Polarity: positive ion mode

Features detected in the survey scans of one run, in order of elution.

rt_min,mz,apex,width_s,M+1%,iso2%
1.96,364.704,6.1e3,2,44,-
1.96,486.897,4.6e3,2,-,-
1.96,386.687,4.5e3,2,-,-
1.96,355.938,2.0e4,1,-,-
1.96,474.252,1.5e4,2,69,-
1.96,356.189,1.5e4,3,-,-
1.96,240.102,1.2e4,2,17,-
1.97,250.093,1.8e4,2,-,-
1.97,136.062,9.0e3,4,-,-
1.97,335.516,5.2e3,2,47,-
1.97,236.995,4.4e3,4,-,-
1.97,574.129,1.8e4,2,23,-
1.97,552.733,1.7e4,2,51,-
1.97,255.944,9.8e3,30,-,-
1.97,306.544,9.3e3,2,26,-
1.97,563.728,8.1e3,2,50,-
1.97,541.742,7.1e3,2,54,-
1.97,315.548,4.2e3,2,-,-
1.98,497.269,1.9e4,2,20,-
1.98,552.739,1.6e4,3,53,-
1.98,530.755,9.9e3,2,46,-
1.98,310.128,9.8e3,3,-,-
1.98,305.084,9.2e3,2,-,-
1.98,475.285,7.3e3,2,22,-
1.98,328.139,5.9e3,3,-,-
1.98,366.823,4.0e3,2,-,-
1.98,236.073,8.7e3,3,-,-
1.98,465.703,7.4e3,2,-,-
1.98,408.221,6.3e3,2,60,-
1.98,487.237,6.2e3,2,55,-
1.98,590.123,6.1e3,2,-,-
1.98,534.219,4.8e3,1,45,-
1.99,509.219,8.4e3,2,50,-
1.99,377.140,6.3e3,2,-,-
1.99,443.723,5.0e3,2,-,-
1.99,269.906,4.5e3,2,-,-
2.00,359.537,7.2e3,2,56,-
2.00,203.034,5.4e3,18,-,-
2.00,431.223,4.4e3,3,-,-
2.00,221.093,6.2e3,3,-,-
2.01,364.873,1.5e4,3,-,-
2.01,218.151,6.9e3,11,-,-
2.01,300.145,1.1e4,2,-,-
2.01,319.115,8.3e3,2,-,-
2.01,221.089,7.6e3,3,-,-
2.01,397.218,4.4e3,2,-,-
2.02,316.052,3.1e4,2,11,-
2.02,88.951,2.9e4,1,-,-
2.02,198.939,1.8e4,1,-,-
2.02,100.111,1.0e4,1,-,-
2.02,231.907,8.9e3,11,-,-
2.02,350.828,8.6e3,3,-,-
2.02,86.095,5.0e3,1,-,-
2.02,229.140,4.4e3,12,-,-
2.02,257.975,6.3e3,9,-,-
2.02,70.013,5.5e3,135,-,-
2.04,315.677,1.8e4,2,-,-
2.04,446.197,1.2e4,2,-,-
2.04,297.802,1.2e4,2,-,-
2.04,185.023,8.1e3,16,-,-
2.04,285.152,7.7e3,2,-,-
2.04,426.662,7.7e3,2,-,-
2.04,438.215,5.4e3,2,-,-
2.04,387.187,4.3e3,2,-,-
2.04,334.651,4.2e3,2,-,-
2.04,348.103,3.2e4,2,13,-
2.04,407.690,2.1e4,2,36,-
2.04,218.977,4.8e3,2,-,-
2.05,214.588,9.8e3,2,-,-
2.05,324.679,6.4e3,2,29,-
2.05,176.555,5.0e3,64,-,-
2.05,170.059,1.7e4,2,-,-
2.05,214.584,1.0e4,2,-,-
2.05,204.134,6.5e3,2,-,-
2.05,257.979,6.5e3,3,24,-
2.05,195.610,6.3e3,2,-,-
2.05,159.091,5.8e3,2,-,-
2.05,132.080,4.3e3,2,-,-
2.05,411.200,4.2e3,2,-,-
2.06,446.910,5.6e3,2,-,-
2.06,502.252,4.1e3,3,-,-
2.07,358.694,1.9e4,2,43,-
2.07,295.128,1.6e4,2,-,-
2.07,236.073,8.1e3,4,-,-
2.07,218.974,4.8e3,6,-,-
2.08,232.930,6.5e3,3,-,-
2.08,513.094,5.7e3,2,23,-
2.09,417.715,6.3e3,2,-,-
2.09,304.161,4.4e3,2,-,-
2.09,328.140,4.3e3,3,-,-
2.09,302.193,5.1e3,2,-,-
2.10,275.019,5.1e3,1,-,-
2.10,397.247,1.2e4,3,-,-
2.10,396.994,1.2e4,2,46,-
2.10,317.799,7.6e3,2,-,-
2.10,317.998,7.3e3,2,-,-
2.10,448.239,5.4e3,2,-,-
2.10,528.991,4.3e3,2,93,-
2.11,481.248,2.2e4,2,49,-
2.11,383.026,8.5e3,2,-,-
2.11,500.218,4.7e3,2,-,-
2.11,138.541,4.5e3,2,-,-
2.11,150.051,4.0e3,2,-,-
2.11,220.117,2.9e4,2,-,-
2.12,343.198,4.0e3,2,-,-
2.13,382.159,9.6e3,2,-,-
2.13,272.933,7.0e3,14,-,-
2.14,384.117,8.7e3,2,19,-
2.14,409.172,4.6e3,2,-,-
2.15,406.197,6.2e3,2,-,-
2.15,390.213,5.6e3,1,-,-
2.15,336.171,4.2e3,2,-,-
2.15,540.243,1.9e4,2,49,-
2.15,247.128,1.7e4,2,-,-
2.15,488.283,1.2e4,3,23,-
2.15,363.659,1.1e4,2,9,-
2.15,201.123,1.0e4,2,-,-
2.15,373.145,8.8e3,2,-,-
2.15,532.256,7.6e3,3,61,-
2.15,341.846,7.0e3,2,-,-
2.15,559.217,6.2e3,2,57,-
2.15,688.358,6.1e3,2,-,-
2.15,461.250,6.1e3,2,26,-
2.15,551.230,5.4e3,2,56,-
2.15,533.258,5.1e3,1,-,-
2.16,325.034,2.4e4,3,15,14
2.16,242.776,6.9e3,2,-,-
2.16,128.019,1.5e4,230,-,-
2.17,422.219,4.3e3,3,50,-
2.17,506.461,1.2e4,2,-,-
2.17,506.261,9.1e3,2,-,-
2.17,506.659,8.5e3,2,-,-
2.17,267.169,8.4e3,2,-,-
2.17,333.213,6.6e3,2,-,-
2.17,632.826,5.9e3,2,-,-
2.17,632.574,4.8e3,1,96,-
2.17,506.859,4.7e3,2,-,-
2.18,255.945,1.3e4,17,-,-
2.18,243.133,4.9e3,2,-,-
2.18,366.210,4.9e3,2,52,-
2.18,430.699,9.0e3,2,48,-
2.18,118.122,7.4e3,22,-,-
2.18,239.966,6.1e3,15,-,-
2.19,139.017,1.0e4,219,-,-
2.19,218.151,7.4e3,16,-,-
2.19,218.974,5.0e3,11,-,-
2.19,126.102,4.3e3,14,-,-
2.19,306.144,4.0e3,2,-,-
2.20,185.125,8.3e3,2,-,-
2.20,354.220,6.8e3,2,51,-
2.20,129.979,4.3e3,15,-,-
2.20,384.556,9.4e3,2,60,-
2.20,357.498,7.9e3,2,-,-
2.20,126.991,5.3e3,49,-,-
2.20,231.910,5.3e3,1,-,-
2.20,535.741,4.9e3,3,-,-
2.21,516.763,3.2e4,2,17,-
2.21,288.191,8.1e3,2,-,-
2.21,543.275,1.3e4,2,-,-
2.21,200.604,8.1e3,2,-,-
2.21,233.155,7.6e3,3,-,-
2.21,400.200,6.8e3,2,-,-
2.21,324.698,5.0e3,2,59,-
2.22,334.159,2.8e4,2,16,-
2.22,120.080,1.4e4,2,10,-
2.22,421.161,6.6e3,2,37,-
2.22,316.142,2.6e4,2,33,-
2.22,417.245,2.5e4,1,17,-
2.22,345.212,2.0e4,2,35,-
2.22,615.308,6.6e3,2,-,-
2.22,349.207,6.4e3,2,-,-
2.22,637.294,6.3e3,2,-,-
2.22,364.189,5.2e3,3,-,-
2.22,254.135,4.8e3,2,-,-
2.23,256.459,3.1e4,1,40,-
2.23,373.198,2.8e4,3,39,-
2.23,356.209,2.3e4,2,38,-
2.23,213.159,1.7e4,3,-,-
2.23,430.227,1.2e4,2,22,-
2.23,261.785,1.1e4,2,-,-
2.23,392.167,1.1e4,2,42,-
2.23,388.154,8.3e3,2,-,-
2.23,185.165,7.9e3,3,-,-
2.23,334.647,7.3e3,2,-,-
2.23,395.177,6.7e3,3,-,-
2.23,767.358,5.5e3,3,34,-
2.23,488.284,4.1e3,2,-,-
2.23,356.205,2.4e4,2,38,-
2.23,472.756,1.4e4,2,57,-
2.23,376.195,1.0e4,3,39,-
2.23,365.908,8.0e3,2,-,-
2.23,617.319,4.7e3,3,-,-
2.23,380.228,4.2e3,2,-,-
2.24,419.209,5.0e3,2,-,-
2.24,426.210,4.3e3,2,-,-
2.24,606.316,2.3e4,2,63,-
2.24,621.761,1.6e4,3,56,-
2.24,404.548,1.4e4,2,59,-
2.24,546.788,1.3e4,2,55,-
2.24,530.740,8.1e3,2,57,-
2.24,588.786,7.4e3,2,53,-
2.24,610.770,6.2e3,2,-,-
2.24,398.546,5.6e3,3,-,-
2.24,449.245,4.1e3,2,-,-
2.25,417.528,6.6e3,2,38,-
2.25,420.255,6.2e3,2,-,-
2.26,390.209,4.9e3,2,-,-
2.26,305.671,4.1e3,2,-,-
2.26,586.336,3.1e4,2,58,-
2.26,480.261,1.6e4,2,-,-
2.26,536.803,1.1e4,2,43,-
2.26,229.152,7.6e3,3,-,-
2.26,466.217,7.3e3,2,-,-
2.26,391.433,6.6e3,1,-,-
2.26,605.310,6.2e3,2,64,-
2.26,303.410,5.5e3,2,-,-
2.26,532.283,5.4e3,2,-,-
2.27,368.217,1.4e4,2,37,-
2.27,404.216,6.6e3,2,-,-
2.27,270.191,6.4e3,2,-,-
2.27,236.999,4.6e3,5,-,-
2.27,476.761,2.7e4,2,44,-
2.27,318.174,1.9e4,2,49,-
2.27,373.724,1.3e4,2,41,-
2.27,330.823,5.0e3,2,-,-
2.27,495.731,4.9e3,2,53,-
2.27,428.256,4.1e3,2,-,-
2.28,337.840,4.6e3,2,-,-
2.28,273.951,8.2e3,2,-,-
2.28,462.218,5.4e3,2,-,-
2.28,379.710,4.0e3,1,-,-
2.29,446.262,1.9e4,7,-,-
2.29,680.359,6.4e3,5,27,-
2.29,366.187,4.5e3,3,67,-
2.29,340.684,3.0e4,3,38,-
2.29,359.659,1.0e4,3,35,-
2.29,239.149,8.3e3,2,-,-
2.29,427.904,6.3e3,2,-,-
2.29,258.169,4.5e3,1,-,-
2.30,298.097,2.5e4,3,14,6
2.30,392.709,2.2e4,2,-,-
2.30,392.959,1.9e4,2,-,-
2.30,112.978,1.5e4,261,-,-
2.30,136.061,9.7e3,3,-,-
2.30,314.568,8.7e3,2,-,-
2.30,523.267,7.9e3,2,82,-
2.30,492.263,7.7e3,2,30,-
2.30,393.204,7.0e3,3,-,-
2.30,314.372,9.8e3,2,-,-
2.31,142.976,2.7e4,25,-,-
2.31,347.692,1.1e4,2,-,-
2.31,390.490,7.9e3,2,65,-
2.31,272.933,7.7e3,14,-,-
2.31,345.149,5.8e3,2,-,-
2.31,440.876,2.3e4,2,59,-
2.31,356.194,1.4e4,2,-,-
2.31,597.310,1.3e4,2,59,-
2.31,569.318,1.3e4,2,37,-
2.31,546.788,1.2e4,2,47,-
2.31,547.286,7.9e3,2,-,-
2.31,375.185,6.1e3,2,-,-
2.31,660.808,5.7e3,3,32,-
2.31,585.227,5.7e3,2,59,-
2.31,557.753,5.6e3,2,-,-
2.31,443.758,4.3e3,2,-,-
2.32,569.066,9.9e3,3,-,-
2.32,346.857,9.4e3,2,-,-
2.32,490.248,8.0e3,2,25,-
2.32,758.419,4.9e3,2,115,-
2.32,629.360,1.5e4,2,-,-
2.32,537.788,1.5e4,2,55,-
2.32,348.175,1.1e4,2,-,-
2.32,334.157,7.5e3,2,-,-
2.32,423.255,6.2e3,2,47,-
2.32,673.322,5.5e3,2,38,-
2.32,401.253,4.8e3,2,-,-
2.33,346.221,1.3e4,2,-,-
2.33,132.081,2.9e4,2,12,-
2.33,289.049,2.4e4,3,-,-
2.33,227.078,1.8e4,2,-,-
2.33,142.065,1.8e4,2,-,-
2.33,306.039,1.1e4,2,13,-
2.33,160.075,8.2e3,3,-,-
2.33,243.685,8.2e3,2,-,-
2.33,373.000,7.7e3,2,15,-
2.33,341.013,4.8e3,2,-,-
2.34,117.058,3.1e4,2,-,-
2.34,115.055,2.7e4,2,16,-
2.34,130.065,1.8e4,2,12,-
2.34,227.081,1.7e4,3,-,-
2.34,243.044,1.1e4,2,-,-
2.34,91.054,4.8e3,2,-,-
2.34,302.082,4.7e3,2,-,-
2.34,178.135,4.6e3,3,-,-
2.34,178.132,4.6e3,2,-,-
2.35,414.911,4.1e3,2,86,-
2.35,567.286,4.9e3,3,-,-
2.35,416.246,4.5e3,3,-,-
2.36,708.360,9.3e3,2,56,-
2.36,325.518,8.8e3,2,56,-
2.36,567.091,7.2e3,2,-,-
2.36,185.023,7.1e3,56,-,-
2.36,708.104,6.3e3,2,110,-
2.36,566.694,5.7e3,2,-,-
2.36,398.716,4.8e3,2,48,-
2.37,324.135,1.5e4,2,19,-
2.37,368.127,1.5e4,2,-,-
2.37,566.894,7.7e3,3,-,-
2.37,487.775,5.5e3,2,55,-
2.37,232.927,6.3e3,7,-,-
2.37,218.977,5.0e3,3,-,-
2.38,577.260,8.2e3,2,-,-
2.38,221.172,6.5e3,2,-,-
2.38,335.857,4.4e3,2,-,-
2.38,114.091,1.5e4,2,-,-
2.38,255.942,1.3e4,4,-,-
2.38,441.330,6.6e3,2,-,-
2.39,372.219,5.8e3,3,47,-
2.39,400.967,2.3e4,2,43,-
2.39,401.222,2.2e4,2,-,-
2.39,449.692,6.9e3,2,-,-
2.39,490.280,5.9e3,2,-,-
2.39,371.627,4.6e3,2,-,-
2.39,410.711,4.1e3,2,-,-
2.40,456.236,5.8e3,2,60,-
2.40,690.271,5.5e3,2,-,-
2.40,546.936,5.5e3,2,96,-
2.40,364.613,5.3e3,2,-,-
2.40,304.179,4.3e3,2,-,-
2.40,419.562,4.3e3,2,92,-
2.40,245.096,4.0e3,3,-,-
2.40,573.308,2.8e4,2,59,-
2.40,629.323,1.7e4,2,36,-
2.40,448.252,8.7e3,2,-,-
2.40,459.240,8.0e3,2,-,-
2.40,304.494,5.9e3,2,-,-
2.41,346.222,8.2e3,2,20,-
2.41,360.684,9.6e3,2,-,-
2.41,360.934,7.2e3,2,-,-
2.41,480.574,6.3e3,2,-,-
2.42,437.573,2.9e4,2,66,-
2.42,655.852,1.9e4,2,63,-
2.42,450.221,1.4e4,2,64,-
2.42,596.323,1.4e4,2,65,-
2.42,321.626,8.4e3,2,32,-
2.42,389.545,7.5e3,2,52,-
2.42,604.293,6.8e3,2,-,-
2.42,218.151,6.8e3,21,-,-
2.42,337.916,4.3e3,2,-,-
2.42,346.427,4.1e3,2,-,-
2.42,332.173,1.3e4,2,-,-
2.42,663.333,1.3e4,2,72,-
2.42,457.220,1.1e4,2,48,-
2.42,341.657,1.1e4,2,30,-
2.42,332.424,7.7e3,2,-,-
2.42,443.560,7.2e3,2,-,-
2.42,341.910,7.0e3,2,-,-
2.42,448.573,6.2e3,2,-,-
2.42,441.199,5.3e3,2,-,-
2.42,674.818,4.9e3,2,-,-
2.42,346.677,4.5e3,1,-,-
2.42,461.567,4.2e3,2,-,-
2.43,455.212,1.2e4,2,77,-
2.43,477.217,6.1e3,2,-,-
2.43,485.223,5.6e3,2,-,-
2.43,176.554,4.4e3,86,-,-
2.43,530.293,4.2e3,3,85,-
2.43,476.718,4.1e3,3,-,-
2.43,464.570,2.3e4,2,72,-
2.43,505.282,1.5e4,2,83,-
2.43,572.291,7.1e3,2,92,-
2.43,696.346,5.5e3,2,61,-
2.43,429.718,4.7e3,2,-,-
2.43,379.212,4.6e3,1,-,-
2.44,362.635,2.3e4,2,45,-
2.44,475.919,2.2e4,2,71,-
2.44,283.175,2.1e4,2,-,-
2.44,300.200,4.2e3,2,-,-
2.44,321.133,4.0e3,2,-,-
2.44,155.155,1.8e4,2,-,-
2.44,381.610,9.0e3,2,48,-
2.44,232.930,6.2e3,4,-,-
2.44,627.331,4.9e3,2,76,-
2.44,373.623,4.6e3,2,-,-
2.44,676.334,4.3e3,4,-,-
2.44,350.188,4.1e3,1,-,-
2.45,498.019,9.2e3,3,57,-
2.45,498.272,9.1e3,2,32,-
2.45,663.684,4.7e3,2,113,-
2.45,359.228,2.3e4,2,18,-
2.45,357.144,8.7e3,2,-,-
2.45,272.933,7.8e3,10,-,-
2.45,307.110,5.9e3,2,-,-
2.45,218.977,4.5e3,4,-,-
2.46,319.128,9.1e3,2,-,-
2.46,548.949,7.3e3,2,83,-
2.46,447.525,1.9e4,2,70,-
2.46,236.999,5.4e3,8,-,-
2.46,405.824,4.9e3,3,-,-
2.46,218.974,4.8e3,7,-,-
